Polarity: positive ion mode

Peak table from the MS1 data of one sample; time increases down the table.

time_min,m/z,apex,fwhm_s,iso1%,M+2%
13.91,276.071,2.8e5,14,14,-
13.91,687.109,2.7e5,12,25,-
13.91,555.146,2.3e5,9,22,-
13.91,194.045,2.0e5,14,-,-
13.91,714.558,1.8e5,34,84,-
13.91,660.172,1.7e5,8,24,-
13.91,101.071,1.7e5,124,-,-
13.91,258.060,1.2e5,15,-,-
13.91,100.112,1.0e5,306,-,-
13.91,382.014,9.4e4,18,-,-
13.91,715.141,8.9e4,23,-,-
13.91,339.103,8.6e4,9,-,-
13.91,425.140,8.0e4,8,-,-
13.91,73.902,7.3e4,8,-,-
13.91,371.315,7.2e4,410,-,-
13.91,185.118,6.5e4,8,-,-
13.91,681.099,6.2e4,11,-,-
13.91,240.050,6.0e4,15,-,-
13.91,400.053,5.4e4,11,-,-
13.91,441.135,5.1e4,11,-,-
13.91,421.335,4.4e4,256,-,-
13.94,366.040,5.0e5,20,14,-
13.94,286.055,2.1e5,14,13,-
13.94,212.055,1.5e5,14,-,-
13.94,385.072,9.4e4,17,-,-
13.94,84.044,7.8e4,14,-,-
13.94,322.056,7.6e4,11,-,-
13.94,401.050,5.8e4,17,-,-
13.97,780.063,6.4e4,17,-,-
13.97,331.002,5.4e4,342,-,-
13.97,464.004,4.9e4,18,-,-
13.99,175.060,1.4e5,11,-,-
13.99,175.105,9.9e4,18,-,-
13.99,857.569,9.4e4,35,-,-
13.99,988.823,8.6e4,12,-,-
14.02,175.111,4.2e5,11,-,-
14.02,518.171,1.7e5,15,17,-
14.02,779.881,1.0e5,23,-,-
14.02,253.096,9.2e4,26,-,-
14.02,952.742,4.9e4,23,-,-
14.04,175.179,2.4e5,14,-,-
14.04,175.108,1.6e5,20,-,-
14.04,715.058,1.5e5,15,-,-
14.04,75.075,9.4e4,12,-,-
14.04,715.224,8.3e4,20,-,-
14.04,540.153,5.9e4,11,-,-
14.04,709.790,5.1e4,15,-,-
14.04,219.109,5.1e4,18,-,-
14.04,87.079,4.7e4,21,-,-
14.07,158.092,5.1e5,17,10,-
14.07,175.112,3.9e5,24,-,-
14.07,138.105,1.2e5,14,-,-
14.07,97.991,4.6e4,339,-,-
14.07,528.179,4.1e4,15,-,-
14.09,116.071,1.8e5,29,-,-
14.09,386.206,1.5e5,21,25,-
14.09,226.180,1.2e5,499,-,-
14.09,187.131,9.3e4,28,-,-
14.09,952.519,8.3e4,17,-,-
14.09,952.631,7.9e4,11,-,-
14.09,396.214,5.7e4,14,-,-
14.09,152.047,4.9e4,256,-,-
14.09,122.084,4.6e4,15,-,-
14.12,130.098,3.6e5,27,-,-
14.12,70.065,3.5e5,24,-,-
14.12,175.057,2.4e5,15,-,-
14.12,381.220,8.7e4,12,-,-
14.12,175.134,7.2e4,23,-,-
14.12,73.063,6.3e4,20,-,-
14.12,237.196,5.2e4,275,-,-
14.12,175.143,5.1e4,23,-,-
14.12,254.092,4.1e4,21,-,-
14.14,184.130,3.3e5,28,-,-
14.14,349.230,1.3e5,14,-,-
14.14,75.075,1.1e5,17,-,-
14.14,213.160,8.5e4,499,-,-
14.14,179.090,7.0e4,24,-,-
14.14,213.075,6.7e4,24,-,-
14.14,393.194,6.7e4,11,-,-
14.14,175.099,4.5e4,17,-,-
14.14,186.134,4.5e4,24,-,-
14.17,218.186,3.7e5,68,-,-
14.17,175.129,2.2e5,24,-,-
14.17,185.134,2.0e5,18,-,-
14.17,371.212,1.4e5,14,-,-
14.17,167.104,1.2e5,24,-,-
14.17,175.131,1.2e5,29,-,-
14.17,157.108,1.1e5,23,-,-
14.17,179.035,9.2e4,29,-,-
14.17,359.238,8.7e4,17,-,-
14.17,238.115,8.2e4,17,-,-
14.17,74.023,7.5e4,14,-,-
14.17,235.056,6.5e4,18,-,-
14.17,162.009,5.4e4,66,-,-
14.17,857.269,4.8e4,20,-,-
14.19,219.083,3.6e5,20,-,-
14.19,185.119,1.4e5,28,-,-
14.19,229.091,9.5e4,23,-,-
14.19,709.933,7.9e4,18,-,-
14.19,714.391,5.4e4,27,-,-
14.19,73.064,5.1e4,6,-,-
14.22,72.081,1.1e5,21,-,-
14.22,248.123,4.3e4,21,-,-
14.24,207.109,2.7e5,23,-,-
14.24,185.193,6.1e4,15,-,-
14.27,175.180,1.9e5,14,-,-
14.27,175.060,9.7e4,8,-,-
14.27,828.255,5.1e4,34,-,-
14.32,219.190,4.2e4,45,-,-
14.35,277.199,5.4e4,282,-,-
14.35,710.363,5.2e4,15,-,-
14.35,709.789,4.9e4,15,-,-
14.37,136.062,3.5e5,15,-,-
14.37,155.107,4.4e4,487,-,-
14.50,366.066,7.0e4,20,-,-
14.53,349.039,4.8e4,23,-,-
14.55,146.165,4.3e5,8,-,-
14.55,250.988,6.3e4,200,-,-
14.55,371.021,5.6e4,22,-,-
14.63,428.036,4.9e4,19,-,-
14.71,136.062,3.6e5,106,-,-
14.71,104.071,2.7e5,167,-,-
14.73,83.060,1.7e5,143,-,-
14.76,142.948,7.9e4,163,-,-
14.94,710.220,5.3e4,33,-,-
15.07,146.165,5.2e5,30,-,-
15.10,709.790,5.3e4,17,-,-
15.28,180.045,4.7e4,228,-,-
15.43,146.165,5.4e5,14,-,-
15.46,228.196,2.4e5,504,-,-
15.46,172.133,2.1e5,376,-,-
15.46,276.195,2.1e5,447,-,-
15.56,779.519,4.5e4,6,-,-
15.59,257.933,6.4e4,20,-,-
15.72,710.362,4.2e4,34,-,-
16.06,164.067,1.8e5,376,-,-
16.06,244.190,9.0e4,463,-,-
16.08,119.082,4.5e5,37,-,-
16.08,146.980,4.3e5,118,-,-
16.08,163.071,1.6e5,185,-,-
16.11,88.076,1.7e5,62,-,-
16.16,241.154,4.9e4,375,-,-
16.16,400.887,4.4e4,221,-,-
16.18,128.954,3.3e5,146,-,-
16.21,322.910,4.3e4,205,-,-
16.37,89.107,3.0e5,117,-,-
16.39,146.980,4.8e5,30,-,-
16.63,176.103,1.1e5,36,-,-
16.63,235.913,5.0e4,154,-,-
16.73,193.002,4.2e4,227,-,-
16.81,128.954,3.0e5,14,-,-
16.99,375.937,6.1e4,197,-,-
17.01,274.994,6.4e4,171,-,-
17.04,146.980,5.0e5,48,-,-
17.12,164.103,1.8e5,59,-,-
17.14,367.094,5.2e4,99,-,-
17.17,128.954,3.3e5,22,-,-
17.19,351.937,8.5e4,186,-,-
17.40,233.915,5.8e4,179,-,-
17.43,89.107,4.3e5,68,4,-
17.43,72.081,3.1e5,135,7,-
17.43,158.165,3.1e5,88,10,-
17.43,88.076,2.1e5,185,-,-
17.43,102.055,1.5e5,34,-,-
17.43,179.035,1.1e5,53,-,-
17.43,176.139,7.4e4,96,-,-
17.45,149.023,3.6e5,14,-,-
17.51,102.055,1.1e5,14,-,-
17.61,208.154,6.1e4,495,-,-
17.74,221.017,4.1e4,140,-,-
17.76,143.040,1.1e5,143,-,-
17.79,452.881,4.4e4,155,-,-
17.82,197.017,8.1e4,130,-,-
17.82,273.960,5.0e4,124,-,-
17.89,374.903,1.1e5,92,18,-
17.92,297.960,7.0e4,162,-,-
18.00,296.926,7.8e4,50,-,-
18.00,164.930,6.1e4,54,-,-
18.02,144.928,1.9e5,59,-,-
18.02,186.944,1.1e5,42,14,17
18.02,184.889,7.6e4,34,-,-
18.02,202.922,7.3e4,37,-,-
18.05,226.936,7.9e4,14,-,-
18.05,362.897,5.1e4,9,-,-
18.05,268.893,4.7e4,12,-,-
18.05,218.949,4.6e4,14,-,-
18.07,292.908,7.1e4,8,-,-
18.07,250.891,6.2e4,11,-,-
18.07,290.853,5.4e4,8,-,-
18.07,290.884,5.0e4,11,-,-
18.10,464.844,4.3e4,8,-,-
18.15,146.980,4.9e5,61,-,-
18.15,203.223,4.7e4,20,-,-
18.23,245.233,5.3e4,26,-,-
18.23,582.273,5.2e4,6,-,-
18.23,537.166,4.9e4,14,-,-
18.25,149.023,4.1e5,149,-,-
18.25,140.972,1.7e5,13,-,-
18.25,273.167,7.0e4,11,-,-
18.28,103.955,9.6e4,177,-,-
18.30,75.055,1.0e5,278,-,-
18.33,168.938,1.8e5,16,-,-
18.33,147.169,9.3e4,23,-,-
18.35,83.060,1.8e5,105,-,-
18.35,70.753,1.1e5,26,-,-
18.35,70.315,8.5e4,26,-,-
18.35,286.928,6.3e4,12,-,-
18.37,824.765,2.7e5,23,-,-
18.37,234.821,2.4e5,12,-,-
18.37,128.937,2.0e5,28,-,-
18.37,248.931,1.6e5,23,-,-
18.37,234.937,1.2e5,12,-,-
18.37,226.905,1.1e5,12,-,-
18.37,82.089,9.9e4,9,-,-
18.37,168.888,9.6e4,10,-,-
18.40,169.949,4.3e5,35,-,-
18.40,170.950,4.1e5,31,-,-
18.40,549.869,3.9e5,25,-,-
18.40,969.778,2.2e5,26,-,-
18.40,666.321,1.4e5,20,-,-
18.40,559.855,1.2e5,32,-,-
18.40,79.646,1.1e5,19,-,-
18.40,88.978,1.1e5,6,-,-
18.42,274.922,4.3e5,32,-,-
18.42,862.810,4.0e5,23,-,-
18.42,106.971,3.9e5,22,-,-
18.42,926.783,3.9e5,23,-,-
18.42,885.795,3.2e5,22,-,-
18.42,770.312,2.8e5,22,-,-
18.42,213.110,2.4e5,23,-,-
18.42,298.922,2.2e5,22,-,-
18.42,129.138,2.1e5,52,-,-
18.42,854.293,2.1e5,12,-,-
18.42,634.849,2.1e5,26,-,-
18.42,731.753,2.0e5,25,-,-
18.42,70.315,1.8e5,22,-,-
18.42,382.904,1.7e5,22,-,-
18.42,697.320,1.7e5,29,-,-
18.42,728.321,1.6e5,29,-,-
18.42,611.868,1.6e5,19,-,-
18.42,708.311,1.4e5,23,-,-
18.42,784.744,1.4e5,15,-,-
18.42,477.845,1.3e5,15,-,-
18.45,594.802,4.2e5,20,-,-
18.45,740.783,2.9e5,25,-,-
18.45,404.886,2.8e5,31,-,-
18.45,235.012,2.6e5,22,-,-
18.45,275.031,2.1e5,20,-,-
18.45,466.887,2.1e5,28,-,-
18.45,812.303,2.0e5,22,-,-
18.45,462.878,1.3e5,15,-,-
18.45,86.974,9.2e4,17,-,-
18.45,781.801,8.2e4,9,-,-
18.45,107.641,7.0e4,16,-,-
18.47,842.801,5.4e5,22,-,-
18.47,932.702,5.3e5,23,-,-
18.47,678.768,4.6e5,20,-,-
18.47,603.820,3.8e5,26,-,-
18.47,813.773,3.6e5,16,-,-
18.47,583.810,3.1e5,20,-,-
18.47,625.802,2.9e5,23,-,-
18.47,168.953,2.8e5,31,-,-
18.47,413.265,2.6e5,25,-,-
18.47,865.284,2.3e5,19,-,-
18.47,919.738,2.2e5,13,-,-
18.47,980.267,2.1e5,22,-,-
18.47,212.033,2.1e5,31,-,-
18.47,781.302,2.1e5,23,-,-
18.47,896.285,1.8e5,20,89,-
18.47,104.008,1.8e5,31,-,-
18.47,765.740,1.8e5,28,-,-
18.47,75.200,1.8e5,25,-,-
18.47,655.329,1.6e5,25,-,-
18.47,929.259,1.6e5,15,105,-
18.47,77.643,1.3e5,20,-,-
18.47,960.759,1.1e5,15,-,-
18.47,72.757,1.1e5,29,-,-
18.47,80.085,8.9e4,13,-,-
18.47,84.531,6.8e4,16,-,-
18.50,581.837,5.4e5,20,-,-
18.50,917.766,5.2e5,23,-,-
18.50,550.838,4.9e5,10,-,-
18.50,687.800,3.4e5,23,-,-
18.50,855.764,3.2e5,22,-,-
18.50,834.286,3.0e5,10,52,-
18.50,751.774,2.9e5,17,-,-
18.50,994.702,2.7e5,19,-,-
18.50,888.739,2.5e5,22,-,-
18.50,572.805,2.1e5,16,-,-
18.50,697.820,1.9e5,15,-,-
18.50,316.920,1.9e5,29,-,-
18.50,497.856,1.7e5,16,-,-
18.50,803.284,1.3e5,29,-,-
18.50,773.755,1.3e5,16,-,-
18.50,413.859,1.2e5,6,-,-
18.50,84.962,1.1e5,29,-,-
18.50,73.195,1.1e5,22,-,-
18.50,102.974,1.0e5,20,-,-
18.50,215.125,9.3e4,28,-,-
18.50,77.204,6.9e4,23,-,-
18.50,77.640,6.7e4,16,-,-
18.52,910.722,4.9e5,25,-,-
18.52,870.701,4.8e5,22,-,-
18.52,948.764,4.6e5,23,-,-
18.52,625.785,4.5e5,10,-,-
18.52,886.764,4.4e5,17,-,-
18.52,979.766,4.2e5,17,-,-
18.52,711.755,3.9e5,10,-,-
18.52,729.792,3.9e5,23,-,-
18.52,209.972,3.3e5,25,-,-
18.52,970.746,3.3e5,20,-,-
18.52,528.855,2.7e5,15,-,-
18.52,939.748,2.7e5,19,-,-
18.52,946.792,2.6e5,26,-,-
18.52,837.727,2.5e5,16,-,-
18.52,72.758,2.3e5,17,-,-
18.52,938.277,2.3e5,12,-,-
18.52,250.949,2.2e5,26,-,-
18.52,762.763,1.9e5,20,-,-
18.52,590.855,1.9e5,22,-,-
18.52,356.913,1.7e5,19,-,-
18.52,941.719,1.7e5,13,-,-
18.52,70.754,1.7e5,20,-,-
18.52,435.855,1.7e5,23,-,-
18.52,317.915,1.5e5,22,-,-
18.52,73.196,1.5e5,25,-,-
18.52,422.885,1.5e5,28,-,-
18.52,918.268,1.4e5,25,-,-
18.52,273.167,1.4e5,29,-,-
18.52,991.259,1.4e5,19,-,-
18.52,332.868,1.2e5,19,-,-
18.52,85.219,1.0e5,29,-,-
18.52,152.948,9.8e4,23,-,-
18.52,75.199,9.4e4,29,-,-
18.52,84.970,8.9e4,19,-,-
18.54,442.900,4.6e5,25,-,-
18.54,959.757,4.5e5,22,-,-
18.54,718.801,4.5e5,23,-,-
18.54,656.801,4.5e5,17,-,-
18.54,645.810,4.0e5,20,-,-
18.54,601.847,3.9e5,23,-,-
18.54,976.665,3.5e5,23,-,-
18.54,771.782,3.2e5,26,-,-
18.54,889.746,3.1e5,19,-,-
18.54,897.757,3.1e5,19,-,-
18.54,105.042,2.9e5,19,-,-
18.54,398.884,2.9e5,20,-,-
18.54,709.781,2.8e5,17,-,-
18.54,644.339,2.6e5,15,-,-
18.54,823.294,2.0e5,15,-,-
18.54,550.870,2.0e5,20,-,-
18.54,907.276,1.7e5,16,-,-
18.54,79.647,1.6e5,17,-,-
18.54,801.312,1.5e5,13,-,-
18.54,747.830,1.3e5,13,-,-
18.54,845.274,1.3e5,10,-,-
18.54,100.752,1.1e5,16,-,-
18.54,89.416,7.3e4,7,-,-
18.57,169.980,3.6e5,36,-,-
18.57,667.793,3.4e5,22,-,-
18.57,499.827,3.2e5,20,-,-
18.57,815.746,2.3e5,22,-,-
18.57,677.311,1.5e5,23,-,-
18.57,91.420,1.0e5,20,-,-
18.57,80.085,9.1e4,10,-,-
18.59,541.819,4.9e5,22,-,-
18.59,802.782,4.7e5,23,-,-
18.59,274.897,4.5e5,26,-,-
18.59,655.832,4.3e5,25,47,-
18.59,128.963,3.6e5,31,-,-
18.59,561.828,3.5e5,26,-,-
18.59,539.847,3.5e5,22,-,-
18.59,84.963,3.3e5,31,-,-
18.59,234.077,3.2e5,44,-,-
18.59,526.831,3.1e5,23,-,-
18.59,519.838,2.7e5,25,-,-
18.59,340.864,2.6e5,22,-,-
18.59,168.938,2.6e5,28,-,-
18.59,234.821,2.3e5,7,-,-
18.59,981.738,2.1e5,20,-,-
18.59,528.888,2.0e5,26,-,-
18.59,876.276,1.8e5,22,-,-
18.59,292.876,1.7e5,23,-,-
18.59,102.055,1.5e5,137,-,-
18.59,247.166,8.9e4,87,-,-
18.59,888.707,8.7e4,9,-,-
18.59,178.123,7.7e4,87,-,-
18.62,739.312,2.6e5,20,-,-
18.62,949.266,2.2e5,19,-,-
18.62,235.010,2.0e5,10,-,-
18.62,792.293,1.7e5,16,-,-
18.62,616.814,1.7e5,15,-,-
18.62,638.796,1.7e5,20,-,-
18.62,759.320,1.6e5,23,-,-
18.62,275.027,1.5e5,9,-,-
18.62,961.729,1.2e5,19,-,-
18.64,466.841,2.7e5,29,-,-
18.64,793.765,2.5e5,26,-,-
18.64,835.756,2.2e5,15,-,-
18.64,972.720,1.7e5,29,-,-
